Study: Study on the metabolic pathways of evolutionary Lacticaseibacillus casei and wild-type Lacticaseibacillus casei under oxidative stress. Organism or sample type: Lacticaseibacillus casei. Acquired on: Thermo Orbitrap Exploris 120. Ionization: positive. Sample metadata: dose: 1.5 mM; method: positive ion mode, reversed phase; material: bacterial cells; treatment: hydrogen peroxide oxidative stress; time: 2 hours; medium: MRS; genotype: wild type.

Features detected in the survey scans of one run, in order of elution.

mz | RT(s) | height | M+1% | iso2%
515.246 | 186 | 5.0e6 | 29 | -
490.228 | 186 | 3.8e6 | 62 | -
339.664 | 186 | 3.4e6 | - | -
845.383 | 186 | 2.9e6 | 67 | -
345.145 | 186 | 2.8e6 | - | -
309.823 | 186 | 2.4e6 | - | -
381.693 | 186 | 2.2e6 | - | -
373.245 | 186 | 2.1e6 | - | -
635.805 | 186 | 1.2e7 | 59 | -
485.359 | 186 | 1.2e7 | 28 | -
280.129 | 186 | 1.1e7 | 14 | -
348.177 | 186 | 8.0e6 | - | -
346.198 | 186 | 7.4e6 | - | -
585.783 | 186 | 5.2e6 | 95 | -
808.397 | 186 | 5.0e6 | 76 | -
745.848 | 186 | 4.8e6 | 66 | -
294.145 | 186 | 3.8e6 | - | -
730.337 | 186 | 3.1e6 | 50 | -
625.295 | 186 | 2.9e6 | 67 | -
770.358 | 186 | 2.4e6 | 68 | -
780.391 | 186 | 2.1e6 | - | -
445.243 | 186 | 2.1e6 | - | -
432.239 | 186 | 2.1e6 | - | -
228.134 | 186 | 2.0e6 | - | -
560.926 | 186 | 4.7e6 | 72 | -
411.727 | 186 | 3.7e6 | 43 | -
543.277 | 186 | 3.6e6 | - | -
855.386 | 186 | 3.1e6 | 43 | -
854.397 | 186 | 2.8e6 | 81 | -
399.236 | 186 | 2.7e6 | - | -
731.324 | 186 | 2.5e6 | 54 | -
630.310 | 186 | 2.1e6 | - | -
696.660 | 186 | 4.8e6 | 113 | -
377.204 | 186 | 3.2e6 | - | -
661.330 | 186 | 2.8e6 | 57 | -
903.390 | 186 | 2.5e6 | 86 | -
320.182 | 186 | 2.2e6 | - | -
718.856 | 187 | 7.4e6 | 70 | -
951.455 | 187 | 6.6e6 | 107 | -
759.860 | 187 | 5.7e6 | 83 | -
753.821 | 187 | 4.5e6 | 95 | -
207.621 | 187 | 3.2e6 | - | -
622.283 | 187 | 3.0e6 | - | -
634.638 | 187 | 2.8e6 | 119 | -
570.268 | 187 | 2.5e6 | 76 | -
741.849 | 187 | 2.2e6 | 70 | -
324.156 | 187 | 2.1e6 | - | -
659.337 | 187 | 2.0e6 | - | -
180.136 | 187 | 1.1e7 | 22 | -
768.378 | 187 | 9.8e6 | 81 | -
588.965 | 187 | 7.6e6 | 91 | -
419.233 | 187 | 6.2e6 | 45 | -
444.562 | 187 | 3.8e6 | - | -
851.891 | 187 | 3.6e6 | - | -
497.710 | 187 | 3.4e6 | 45 | -
846.915 | 187 | 3.2e6 | 91 | -
293.184 | 187 | 2.9e6 | 45 | -
310.140 | 187 | 2.6e6 | - | -
550.784 | 187 | 2.3e6 | - | -
726.382 | 187 | 2.3e6 | - | -
323.674 | 187 | 2.1e6 | - | -
660.319 | 187 | 2.1e6 | - | -
256.176 | 187 | 7.5e6 | - | -
288.192 | 187 | 6.0e6 | 16 | -
261.131 | 187 | 5.0e6 | - | -
440.754 | 187 | 4.8e6 | 48 | -
551.294 | 187 | 2.7e6 | - | -
739.370 | 187 | 2.6e6 | 73 | -
276.150 | 187 | 6.2e6 | 29 | -
313.661 | 187 | 5.2e6 | 35 | -
338.171 | 187 | 3.3e6 | - | -
324.146 | 187 | 3.0e6 | - | -
116.071 | 187 | 2.9e6 | - | -
334.140 | 187 | 2.8e6 | - | -
421.207 | 187 | 2.4e6 | 43 | -
682.808 | 187 | 2.4e6 | 71 | -
667.342 | 187 | 2.3e6 | - | -
559.270 | 187 | 2.2e6 | - | -
444.222 | 188 | 9.9e6 | 44 | -
384.772 | 188 | 8.8e6 | 45 | -
278.658 | 188 | 8.2e6 | 27 | -
613.331 | 188 | 5.8e6 | 30 | -
503.246 | 188 | 5.8e6 | 26 | -
626.316 | 188 | 4.8e6 | - | -
467.297 | 188 | 4.4e6 | - | -
828.371 | 188 | 3.6e6 | 41 | -
346.223 | 188 | 3.2e6 | - | -
851.388 | 188 | 3.1e6 | 58 | -
711.261 | 188 | 2.5e6 | - | -
391.208 | 188 | 5.3e6 | - | -
642.310 | 188 | 4.3e6 | 43 | -
201.123 | 188 | 2.2e6 | - | -
867.900 | 188 | 2.1e6 | 129 | -
368.182 | 188 | 2.0e6 | - | -
744.353 | 188 | 8.7e6 | 42 | -
584.268 | 188 | 7.4e6 | 26 | -
657.327 | 188 | 5.7e6 | 62 | -
194.139 | 188 | 5.0e6 | - | -
270.192 | 188 | 5.0e6 | - | -
439.225 | 188 | 4.8e6 | 51 | -
302.207 | 188 | 4.5e6 | - | -
203.139 | 188 | 4.3e6 | - | -
261.144 | 188 | 4.0e6 | - | -
674.316 | 188 | 3.5e6 | 97 | -
834.394 | 188 | 2.9e6 | 130 | -
240.654 | 188 | 2.3e6 | - | -
523.262 | 188 | 2.3e6 | - | -
795.708 | 189 | 5.9e6 | 128 | -
927.782 | 189 | 5.4e6 | 141 | -
669.358 | 189 | 3.5e6 | 30 | -
260.197 | 189 | 3.2e6 | - | -
396.176 | 189 | 2.7e6 | - | -
419.210 | 189 | 2.4e6 | - | -
447.227 | 189 | 2.3e6 | - | -
465.735 | 189 | 2.3e6 | 82 | -
703.656 | 189 | 2.3e6 | 140 | -
405.198 | 189 | 2.1e6 | - | -
376.187 | 189 | 8.8e6 | 21 | -
512.283 | 189 | 4.7e6 | 65 | -
244.657 | 189 | 4.4e6 | - | -
302.171 | 189 | 3.0e6 | - | -
295.165 | 189 | 2.5e6 | - | -
184.618 | 189 | 2.3e6 | - | -
658.812 | 189 | 2.1e6 | 66 | -
215.655 | 189 | 7.9e6 | - | -
528.278 | 189 | 6.1e6 | 23 | -
710.862 | 189 | 3.9e6 | 91 | -
463.712 | 189 | 3.1e6 | - | -
506.297 | 189 | 3.1e6 | - | -
374.228 | 189 | 2.0e6 | - | -
322.176 | 189 | 1.3e7 | 13 | -
332.182 | 189 | 9.8e6 | 17 | -
304.187 | 189 | 9.7e6 | 9 | -
251.665 | 189 | 5.1e6 | - | -
316.197 | 189 | 3.1e6 | - | -
684.272 | 189 | 3.1e6 | 42 | -
746.856 | 189 | 2.8e6 | 70 | -
223.652 | 189 | 2.2e6 | - | -
362.759 | 189 | 2.1e6 | - | -
344.228 | 189 | 2.1e6 | - | -
242.509 | 189 | 2.0e6 | - | -
755.357 | 190 | 1.4e7 | 41 | 13
433.208 | 190 | 1.2e7 | 27 | -
677.326 | 190 | 1.1e7 | 54 | -
945.438 | 190 | 8.8e6 | 85 | -
206.095 | 190 | 7.9e6 | - | -
290.171 | 190 | 6.7e6 | - | -
616.294 | 190 | 5.5e6 | 38 | -
375.223 | 190 | 4.3e6 | - | -
409.187 | 190 | 4.2e6 | - | -
159.092 | 190 | 4.0e6 | - | -
171.113 | 190 | 3.7e6 | - | -
648.815 | 190 | 3.6e6 | 95 | -
170.060 | 190 | 3.5e6 | - | -
189.068 | 190 | 3.3e6 | - | -
336.155 | 190 | 3.2e6 | - | -
485.249 | 190 | 3.1e6 | - | -
366.200 | 190 | 2.9e6 | - | -
521.277 | 190 | 2.8e6 | - | -
567.289 | 190 | 2.8e6 | - | -
130.065 | 190 | 2.7e6 | - | -
143.073 | 190 | 2.6e6 | - | -
451.240 | 190 | 2.3e6 | - | -
532.758 | 190 | 2.1e6 | 82 | -
410.191 | 190 | 2.1e6 | - | -
343.198 | 190 | 9.5e6 | 18 | -
514.281 | 190 | 5.1e6 | 66 | -
144.081 | 190 | 3.4e6 | - | -
776.700 | 190 | 3.3e6 | 76 | -
634.301 | 190 | 3.1e6 | - | -
420.240 | 190 | 3.1e6 | 45 | -
576.780 | 190 | 2.1e6 | 110 | -
132.081 | 190 | 2.0e6 | - | -
546.770 | 190 | 1.0e7 | 56 | -
411.235 | 190 | 6.9e6 | 45 | -
237.123 | 190 | 3.9e6 | - | -
461.261 | 190 | 3.8e6 | - | -
472.277 | 190 | 3.8e6 | - | -
794.881 | 190 | 3.2e6 | - | -
428.158 | 190 | 3.0e6 | - | -
765.368 | 190 | 2.9e6 | - | -
267.134 | 190 | 2.6e6 | - | -
766.370 | 190 | 2.5e6 | - | -
569.289 | 190 | 2.4e6 | 53 | -
967.485 | 190 | 2.4e6 | - | -
697.341 | 190 | 2.1e6 | 86 | -
584.304 | 191 | 1.4e7 | 29 | -
428.250 | 191 | 1.3e7 | 19 | -
540.793 | 191 | 1.0e7 | 52 | -
484.246 | 191 | 6.5e6 | 49 | -
253.118 | 191 | 5.1e6 | - | -
591.275 | 191 | 4.4e6 | 71 | -
532.257 | 191 | 4.3e6 | - | -
942.913 | 191 | 4.3e6 | - | -
674.800 | 191 | 3.3e6 | 96 | -
670.835 | 191 | 2.7e6 | 109 | -
662.819 | 191 | 2.4e6 | 103 | -
594.244 | 191 | 1.2e7 | 29 | -
265.196 | 191 | 8.1e6 | 28 | -
576.279 | 191 | 6.8e6 | - | -
201.045 | 191 | 6.0e6 | - | -
208.647 | 191 | 5.4e6 | 24 | -
213.123 | 191 | 3.0e6 | - | -
480.199 | 191 | 2.9e6 | - | -
578.291 | 191 | 2.8e6 | 66 | -
293.191 | 191 | 2.8e6 | - | -
782.371 | 191 | 2.8e6 | 107 | -
939.927 | 191 | 2.7e6 | 96 | -
781.356 | 191 | 2.3e6 | 87 | -
768.538 | 191 | 2.2e6 | - | -
351.912 | 191 | 2.1e6 | - | -
614.314 | 191 | 2.1e6 | - | -
847.748 | 191 | 2.0e6 | - | -
679.348 | 191 | 2.0e6 | 94 | -
846.746 | 191 | 2.0e6 | - | -
691.329 | 191 | 6.9e6 | 64 | -
390.187 | 191 | 4.9e6 | - | -
501.267 | 191 | 4.8e6 | 24 | -
814.881 | 191 | 4.4e6 | 96 | -
794.380 | 191 | 3.9e6 | 49 | -
459.245 | 191 | 3.4e6 | - | -
258.661 | 191 | 3.1e6 | 39 | -
209.138 | 191 | 3.1e6 | - | -
737.340 | 191 | 2.9e6 | 91 | -
607.297 | 191 | 2.7e6 | 59 | -
642.322 | 191 | 2.7e6 | 96 | -
526.362 | 191 | 2.7e6 | - | -
408.178 | 191 | 2.3e6 | - | -
547.773 | 191 | 2.3e6 | 92 | -
426.216 | 191 | 2.3e6 | - | -
837.375 | 191 | 1.9e6 | - | -
592.273 | 191 | 5.9e6 | 22 | -
599.299 | 191 | 5.7e6 | 65 | -
847.080 | 191 | 5.3e6 | - | -
790.377 | 191 | 5.0e6 | 135 | -
318.202 | 191 | 4.1e6 | - | -
338.135 | 191 | 3.7e6 | - | -
786.364 | 191 | 3.5e6 | 71 | -
498.244 | 191 | 3.5e6 | 71 | -
405.212 | 191 | 3.4e6 | 56 | -
388.219 | 191 | 2.7e6 | - | -
212.134 | 191 | 2.6e6 | - | -
442.215 | 191 | 2.5e6 | - | -
362.192 | 191 | 2.5e6 | - | -
831.384 | 191 | 2.5e6 | 62 | -
385.245 | 191 | 2.0e6 | - | -
486.256 | 192 | 6.3e6 | 28 | -
429.235 | 192 | 4.6e6 | - | -
558.276 | 192 | 4.4e6 | 32 | -
471.256 | 192 | 4.4e6 | - | -
504.230 | 192 | 3.9e6 | - | -
346.234 | 192 | 3.8e6 | - | -
624.336 | 192 | 2.6e6 | 39 | -
417.709 | 192 | 2.6e6 | - | -
940.926 | 192 | 2.5e6 | - | -
713.348 | 192 | 2.5e6 | 56 | -
684.368 | 192 | 2.3e6 | - | -
268.645 | 192 | 2.1e6 | - | -
346.198 | 192 | 7.6e6 | - | -
262.119 | 192 | 5.9e6 | - | -
280.129 | 192 | 5.7e6 | - | -
298.520 | 192 | 5.4e6 | 62 | -
368.145 | 192 | 4.2e6 | - | -
847.413 | 192 | 3.2e6 | - | -
362.759 | 192 | 3.2e6 | - | -
674.351 | 192 | 2.9e6 | 65 | -
474.256 | 192 | 2.7e6 | - | -
242.175 | 192 | 1.4e7 | 53 | -
351.243 | 192 | 9.5e6 | 66 | -
264.145 | 192 | 6.0e6 | 32 | -
490.738 | 192 | 5.7e6 | 53 | -
357.177 | 192 | 5.5e6 | - | -
201.123 | 192 | 4.4e6 | - | -
589.287 | 192 | 4.2e6 | 51 | -
310.140 | 192 | 3.3e6 | - | -
673.315 | 192 | 3.0e6 | - | -
229.126 | 192 | 2.9e6 | - | -
667.311 | 192 | 2.8e6 | 79 | -
771.368 | 192 | 2.8e6 | 95 | -
282.134 | 192 | 2.6e6 | - | -
447.277 | 192 | 2.6e6 | 49 | -
586.320 | 192 | 2.0e6 | - | -
649.821 | 192 | 2.0e6 | - | -
263.684 | 192 | 1.4e7 | 27 | -
451.219 | 192 | 1.2e7 | 23 | -
690.326 | 192 | 1.1e7 | 72 | -
261.145 | 192 | 8.4e6 | - | -
293.113 | 192 | 5.5e6 | - | -
625.799 | 192 | 4.1e6 | 73 | -
634.282 | 192 | 2.9e6 | - | -
393.224 | 192 | 2.6e6 | - | -
531.278 | 192 | 2.1e6 | - | -
800.388 | 193 | 1.2e7 | 118 | -
685.352 | 193 | 1.0e7 | 35 | -
263.935 | 193 | 9.8e6 | - | -
378.203 | 193 | 9.8e6 | 23 | -
882.469 | 193 | 8.5e6 | 44 | -
518.261 | 193 | 4.4e6 | 62 | -
478.270 | 193 | 3.4e6 | 49 | -
289.144 | 193 | 3.1e6 | - | -
630.308 | 193 | 2.5e6 | - | -
323.170 | 193 | 2.3e6 | - | -
295.129 | 193 | 2.3e6 | - | -
341.692 | 193 | 2.3e6 | - | -
629.327 | 193 | 2.3e6 | - | -
557.293 | 193 | 2.2e6 | - | -
472.241 | 193 | 5.9e6 | 30 | -
424.202 | 193 | 4.6e6 | 40 | -
661.815 | 193 | 4.1e6 | 87 | -
440.251 | 193 | 3.5e6 | - | -
243.686 | 193 | 2.9e6 | - | -
197.128 | 193 | 2.8e6 | - | -
887.917 | 193 | 2.3e6 | 123 | -
343.179 | 193 | 2.1e6 | - | -
618.298 | 193 | 1.9e6 | 80 | -
610.324 | 193 | 1.3e7 | 47 | -
532.773 | 193 | 8.8e6 | 54 | -
252.678 | 193 | 7.4e6 | 20 | -
271.526 | 193 | 6.3e6 | 48 | -
720.835 | 193 | 5.1e6 | 70 | -
336.568 | 193 | 5.0e6 | 47 | -
657.274 | 193 | 4.8e6 | 30 | -
252.928 | 193 | 4.2e6 | - | -
631.792 | 193 | 3.8e6 | 81 | -
242.150 | 193 | 3.6e6 | - | -
606.262 | 193 | 3.3e6 | 32 | -
573.284 | 193 | 3.0e6 | 46 | -
389.240 | 193 | 2.9e6 | - | -
324.156 | 193 | 2.8e6 | - | -
334.730 | 193 | 2.6e6 | - | -
523.753 | 193 | 2.6e6 | - | -
823.080 | 193 | 2.6e6 | 128 | -
788.379 | 193 | 2.2e6 | 49 | -
860.406 | 193 | 2.1e6 | - | -
526.257 | 193 | 2.1e6 | 58 | -
529.262 | 193 | 2.0e6 | - | -
440.214 | 194 | 6.1e6 | - | -
662.841 | 194 | 5.9e6 | 63 | -
399.260 | 194 | 5.3e6 | 22 | -
272.179 | 194 | 4.8e6 | 31 | -
274.691 | 194 | 2.9e6 | - | -
324.662 | 194 | 2.3e6 | - | -
334.479 | 194 | 2.1e6 | - | -
453.564 | 194 | 2.0e6 | 68 | -
281.113 | 194 | 1.3e7 | 11 | -
231.170 | 194 | 1.1e7 | - | -
328.174 | 194 | 5.9e6 | 29 | -
276.134 | 194 | 4.7e6 | - | -
429.271 | 194 | 3.9e6 | - | -
583.278 | 194 | 2.4e6 | 62 | -
590.312 | 194 | 2.3e6 | - | -
479.250 | 194 | 2.2e6 | - | -
496.747 | 194 | 2.1e6 | 57 | -
146.060 | 194 | 1.9e6 | - | -
458.261 | 194 | 1.2e7 | 23 | -
293.191 | 194 | 8.0e6 | 34 | -
656.345 | 194 | 6.0e6 | 18 | -
345.214 | 194 | 4.7e6 | - | -
203.139 | 194 | 4.5e6 | - | -
483.736 | 194 | 4.0e6 | - | -
374.228 | 194 | 3.1e6 | - | -
302.207 | 194 | 2.4e6 | - | -
476.235 | 194 | 2.4e6 | - | -
485.272 | 194 | 2.4e6 | - | -
454.266 | 194 | 2.4e6 | - | -
314.208 | 194 | 2.0e6 | - | -
390.684 | 194 | 1.2e7 | 39 | -
552.263 | 194 | 4.4e6 | 68 | -
859.406 | 194 | 3.9e6 | 78 | -
316.223 | 194 | 2.7e6 | - | -
340.192 | 194 | 2.7e6 | - | -
598.289 | 194 | 2.6e6 | 66 | -
233.150 | 194 | 2.0e6 | - | -
371.229 | 195 | 1.4e7 | 19 | -
308.687 | 195 | 9.2e6 | 29 | -
635.304 | 195 | 4.9e6 | 46 | -
235.108 | 195 | 4.4e6 | - | -
456.245 | 195 | 4.3e6 | 18 | -
886.416 | 195 | 3.2e6 | 47 | -
443.711 | 195 | 1.0e7 | 41 | -
571.309 | 195 | 9.4e6 | 33 | -
337.198 | 195 | 3.2e6 | - | -
535.767 | 195 | 3.2e6 | - | -
286.159 | 195 | 2.8e6 | - | -
555.313 | 195 | 2.6e6 | - | -
449.759 | 195 | 2.6e6 | - | -
513.789 | 195 | 2.4e6 | 76 | -
235.670 | 195 | 2.4e6 | - | -
171.113 | 195 | 1.2e7 | 11 | -
561.799 | 195 | 7.1e6 | - | -
290.189 | 195 | 4.7e6 | 47 | -
543.281 | 195 | 4.5e6 | 43 | -
310.150 | 195 | 4.3e6 | - | -
424.693 | 195 | 4.1e6 | 55 | -
811.893 | 195 | 4.1e6 | 89 | -
316.187 | 195 | 3.8e6 | - | -
591.302 | 195 | 3.7e6 | 66 | -
681.358 | 195 | 2.7e6 | - | -
478.720 | 195 | 2.2e6 | 43 | -
849.379 | 195 | 2.2e6 | - | -
